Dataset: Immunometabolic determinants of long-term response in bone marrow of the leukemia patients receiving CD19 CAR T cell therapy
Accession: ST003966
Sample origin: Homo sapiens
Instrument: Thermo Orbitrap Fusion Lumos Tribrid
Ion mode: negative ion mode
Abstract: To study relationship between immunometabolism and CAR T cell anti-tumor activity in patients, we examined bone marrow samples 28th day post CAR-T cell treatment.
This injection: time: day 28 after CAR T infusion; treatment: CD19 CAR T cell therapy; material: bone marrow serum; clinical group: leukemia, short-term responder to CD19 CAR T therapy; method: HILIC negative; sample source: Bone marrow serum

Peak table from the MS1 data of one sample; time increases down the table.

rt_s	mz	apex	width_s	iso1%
148	225.1132	2.2e5	10	-
148	164.0023	1.3e5	19	-
148	265.0634	8.5e4	5	-
148	469.2270	6.6e4	10	-
148	227.0674	1.2e6	14	10
148	447.1345	7.7e4	9	-
148	154.0227	7.5e4	7	-
148	375.1793	7.4e4	9	-
149	178.2965	2.1e5	2	-
149	244.9853	8.3e4	9	-
150	257.9473	6.8e4	20	-
151	158.9501	6.7e5	10	10
151	240.9717	4.0e5	9	-
151	115.9445	3.0e5	18	-
151	293.0879	2.3e5	8	-
151	240.8746	1.4e5	7	-
151	238.8766	1.3e5	8	-
151	261.0744	1.2e5	12	-
151	241.9671	9.4e4	11	-
151	372.1182	6.7e4	15	-
151	197.0432	2.0e5	7	-
151	225.9721	8.9e4	7	-
151	377.6029	8.3e4	10	-
152	307.9970	6.7e4	10	-
152	165.0417	5.3e5	14	-
152	242.9696	4.1e5	9	-
152	375.1001	2.8e5	16	43
152	283.9993	1.2e5	7	-
152	218.9461	9.6e4	5	-
152	604.2819	9.0e4	10	-
152	259.9680	8.5e4	14	-
152	610.3733	7.5e4	6	-
153	256.9667	1.2e6	14	-
153	176.8497	3.5e5	11	-
153	307.8995	3.3e5	13	16
153	373.1021	3.0e5	15	30
153	576.2505	2.5e5	10	-
153	182.8404	1.9e5	11	-
153	171.8477	1.6e5	24	-
153	158.8451	1.2e5	9	-
